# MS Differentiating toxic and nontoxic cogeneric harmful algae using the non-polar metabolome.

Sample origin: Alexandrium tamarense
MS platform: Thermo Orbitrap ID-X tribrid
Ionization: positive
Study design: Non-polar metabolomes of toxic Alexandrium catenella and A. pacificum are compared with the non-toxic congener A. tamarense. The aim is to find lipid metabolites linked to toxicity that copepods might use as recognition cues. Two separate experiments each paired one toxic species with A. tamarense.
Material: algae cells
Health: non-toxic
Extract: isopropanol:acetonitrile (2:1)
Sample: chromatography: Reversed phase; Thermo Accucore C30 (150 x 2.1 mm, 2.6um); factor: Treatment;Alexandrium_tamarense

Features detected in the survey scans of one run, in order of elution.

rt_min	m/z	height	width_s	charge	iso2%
8.48	1612.129	5.3e5	3	1	61
8.48	1213.032	4.5e5	4	1	47
8.48	1575.444	4.1e5	3	1	75
8.48	1661.457	3.4e5	7	-	-
8.49	880.833	3.2e6	4	1	24
8.49	801.695	2.8e6	5	1	21
8.49	908.806	5.1e5	3	-	-
8.50	916.797	1.3e6	4	1	-
8.50	1280.958	4.7e5	4	1	47
8.51	1140.917	1.8e6	9	1	-
8.51	1970.534	5.2e5	4	-	-
8.51	858.791	5.0e5	4	1	-
8.52	1658.447	1.2e6	7	1	65
8.52	909.810	4.6e5	5	-	-
8.53	877.795	1.4e6	5	1	-
8.53	881.748	7.4e5	4	-	-
8.53	882.791	6.9e5	5	1	-
8.53	1118.931	6.8e5	5	1	-
8.53	930.849	3.8e5	4	1	-
8.53	1731.538	3.5e5	3	1	63
8.53	916.833	3.5e5	4	-	-
8.54	1092.917	2.6e6	7	1	27
8.54	1679.507	2.3e6	4	1	78
8.54	902.817	1.5e6	4	1	-
8.54	1705.523	1.4e6	4	1	83
8.54	906.791	1.2e6	5	1	-
8.54	1710.478	7.2e5	4	1	73
8.55	958.880	3.1e6	5	1	22
8.55	1142.932	2.6e6	8	1	35
8.55	1684.463	1.4e6	4	1	70
8.55	869.700	7.6e5	6	1	-
8.55	890.817	6.3e5	4	1	-
8.55	1068.917	5.6e5	4	1	32
8.55	901.797	4.7e5	6	1	-
8.55	575.503	4.2e5	4	-	-
8.55	921.713	4.0e5	5	1	-
8.55	1163.998	3.7e5	8	1	-
8.56	972.802	2.8e6	4	1	-
8.56	1116.916	1.4e6	10	1	-
8.56	904.833	8.8e5	4	1	-
8.56	436.342	4.3e5	45	-	-
8.56	1269.983	4.1e5	9	1	-
8.56	1244.003	3.3e5	4	1	-
8.56	1095.927	3.3e5	3	-	-
8.57	1097.872	8.9e5	7	1	31
8.57	1244.979	6.3e5	7	1	-
8.59	1162.994	4.0e5	8	-	-
8.60	728.659	1.3e6	5	1	14
8.60	1170.963	7.1e5	6	1	-
8.60	1220.979	5.6e5	5	1	33
8.60	1626.145	5.5e5	5	1	71
8.60	1147.887	7.6e5	7	1	-
8.60	1213.010	4.1e5	7	1	66
8.60	1122.875	3.7e5	11	-	-
8.61	1154.911	2.5e6	4	1	35
8.61	862.786	3.7e5	14	1	-
8.62	1133.851	1.9e6	4	1	29
8.62	1198.974	7.0e5	4	1	38
8.62	830.760	6.6e5	4	1	18
8.62	1212.989	4.4e5	4	1	62
8.62	1159.866	3.7e5	4	1	30
8.63	1121.872	4.6e5	9	-	-
8.65	900.802	1.2e6	5	1	-
8.66	1078.895	1.0e6	4	1	34
8.66	895.715	3.8e5	6	1	-
8.67	884.807	1.9e6	4	1	22
8.67	902.817	1.4e6	5	1	20
8.67	955.772	1.1e6	5	1	24
8.67	1020.895	7.5e5	4	1	33
8.67	910.823	4.0e5	4	1	-
8.67	896.770	3.7e5	2	1	-
8.68	974.817	2.8e6	4	1	18
8.68	836.770	1.5e6	4	1	14
8.68	1781.554	9.3e5	3	1	64
8.68	1034.911	5.5e5	5	1	33
8.68	1831.569	5.0e5	3	1	101
8.68	981.868	4.3e5	3	1	-
8.68	930.848	4.1e5	4	1	-
8.68	954.885	3.9e5	4	1	29
8.69	945.731	7.1e5	4	1	23
8.69	810.755	5.1e5	5	1	21
8.69	901.796	4.9e5	4	1	19
8.69	1786.509	4.7e5	4	1	92
8.69	980.864	4.2e5	3	-	-
8.70	898.786	7.9e5	5	1	18
8.71	1246.994	4.3e5	4	1	32
8.71	1034.854	3.3e5	4	1	31
8.71	1957.575	3.3e5	3	1	-
8.71	754.729	3.2e5	5	-	-
8.73	1007.804	1.3e6	4	1	29
8.74	1196.978	5.5e5	7	1	45
8.75	981.788	2.3e6	4	1	23
8.75	1086.942	6.3e5	4	1	33
8.75	1149.903	4.5e5	12	1	41
8.75	1215.026	3.7e5	7	1	-
8.76	1046.911	1.7e6	4	1	29
8.76	1144.948	1.6e6	10	1	27
8.76	1060.927	1.3e6	4	1	26
8.76	301.141	5.9e5	11	1	-
8.77	1070.932	7.8e5	5	1	103
8.78	1118.932	2.4e6	11	1	-
8.78	1124.891	5.4e5	12	1	-
8.78	226.952	4.1e5	19	-	-
8.78	1191.025	3.7e5	4	1	25
8.78	1075.888	3.4e5	4	1	31
8.79	369.352	1.3e6	4	1	5
8.79	1122.955	4.4e5	5	1	-
8.80	1194.964	1.1e6	11	1	-
8.80	1416.159	1.1e6	4	1	64
8.80	719.574	8.7e5	4	1	14
8.80	1203.026	3.7e5	7	-	-
8.81	1173.903	8.9e5	9	1	-
8.81	1239.026	5.5e5	6	1	54
8.81	1189.011	4.3e5	8	1	-
8.81	1253.042	4.2e5	6	1	-
8.82	1169.951	3.0e6	10	-	-
8.82	413.266	2.0e6	10	1	-
8.82	1094.932	1.3e6	10	1	31
8.82	1000.833	4.9e5	3	1	-
8.82	1099.887	3.9e5	10	-	-
8.83	1204.030	3.5e5	8	-	-
8.83	926.817	8.4e5	4	1	21
8.84	900.802	1.7e6	4	1	16
8.85	881.757	3.1e6	4	1	24
8.85	1123.888	6.6e5	13	-	-
8.86	1168.948	3.3e6	10	-	-
8.86	960.895	2.5e6	5	1	25
8.86	904.833	1.0e6	4	1	-
8.86	879.811	1.0e6	4	1	20
8.86	908.807	9.5e5	4	1	28
8.86	1714.509	7.9e5	4	1	92
8.86	1171.959	3.4e5	7	-	-
8.87	1709.553	1.8e6	4	1	80
8.87	1246.019	4.6e5	5	-	-
8.87	778.765	4.2e5	6	-	-
8.88	1688.493	3.1e6	4	1	62
8.88	906.849	1.1e6	6	1	17
8.88	966.885	5.5e5	4	1	20
8.88	1172.979	3.3e5	4	-	-
8.89	878.817	3.1e6	4	1	25
8.89	832.776	1.2e6	4	1	22
8.89	577.519	9.3e5	4	1	-
8.89	952.869	8.7e5	5	1	-
8.89	923.729	6.6e5	5	1	-
8.89	1715.543	5.2e5	4	1	56
8.89	1241.063	3.7e5	5	1	47
8.90	887.746	1.0e6	6	1	-
8.90	1657.522	9.2e5	3	1	64
8.90	892.833	8.4e5	5	1	-
8.90	871.715	7.0e5	6	1	18
8.90	551.503	5.6e5	4	1	-
8.90	1662.478	5.3e5	4	1	68
8.90	173.449	4.5e5	4	-	-
8.91	1120.948	2.9e6	8	1	-
8.91	894.849	2.1e6	5	1	24
8.91	1146.963	1.5e6	6	1	42
8.91	829.726	1.2e6	5	1	21
8.92	908.864	1.2e6	4	1	20
8.92	936.838	1.1e6	4	1	23
8.92	1497.355	7.2e5	4	1	41
8.92	1502.311	6.2e5	4	1	56
8.92	886.822	5.9e5	4	1	26
8.92	902.817	5.9e5	7	1	-
8.92	742.650	4.3e5	5	-	-
8.93	1311.172	1.6e6	3	1	45
8.93	1096.948	1.2e6	6	1	37
8.93	1151.919	4.6e5	16	1	-
8.93	1002.849	3.9e5	7	-	-
8.94	664.603	1.4e6	4	1	-
8.94	1122.955	1.0e6	7	-	-
8.94	369.352	4.5e5	4	-	-
8.94	1101.903	4.0e5	4	1	45
8.95	1125.903	9.4e5	8	1	32
8.95	1026.849	5.7e5	4	1	-
8.95	1316.127	4.7e5	3	1	50
8.96	1170.963	3.3e6	8	1	37
8.96	1198.994	1.1e6	5	1	32
8.96	879.811	7.2e5	4	-	-
8.96	1191.026	4.6e5	10	1	37
8.96	1205.042	4.0e5	7	1	-
8.96	1203.950	3.6e5	4	1	30
8.96	1253.966	3.4e5	4	1	32
8.97	1175.919	1.1e6	8	1	36
8.97	1249.011	1.0e6	4	1	36
8.97	1255.057	4.6e5	7	1	37
8.97	978.864	4.6e5	4	1	29
8.97	1068.917	3.6e5	13	-	-
8.98	1095.936	7.0e5	11	-	-
8.99	1241.042	5.5e5	7	1	-
8.99	1020.917	4.0e5	5	1	-
9.03	1156.927	1.1e6	4	1	37
9.06	1201.934	4.3e5	10	1	-
9.07	393.298	4.0e5	29	1	-
9.07	1197.982	9.1e5	12	-	-
9.07	1028.864	6.2e5	5	1	28
9.08	983.804	5.6e5	5	1	32
9.08	1099.888	4.0e5	10	1	-
9.08	1048.927	3.8e5	4	1	28
9.09	978.849	3.0e6	4	1	18
9.09	907.773	2.0e6	5	1	23
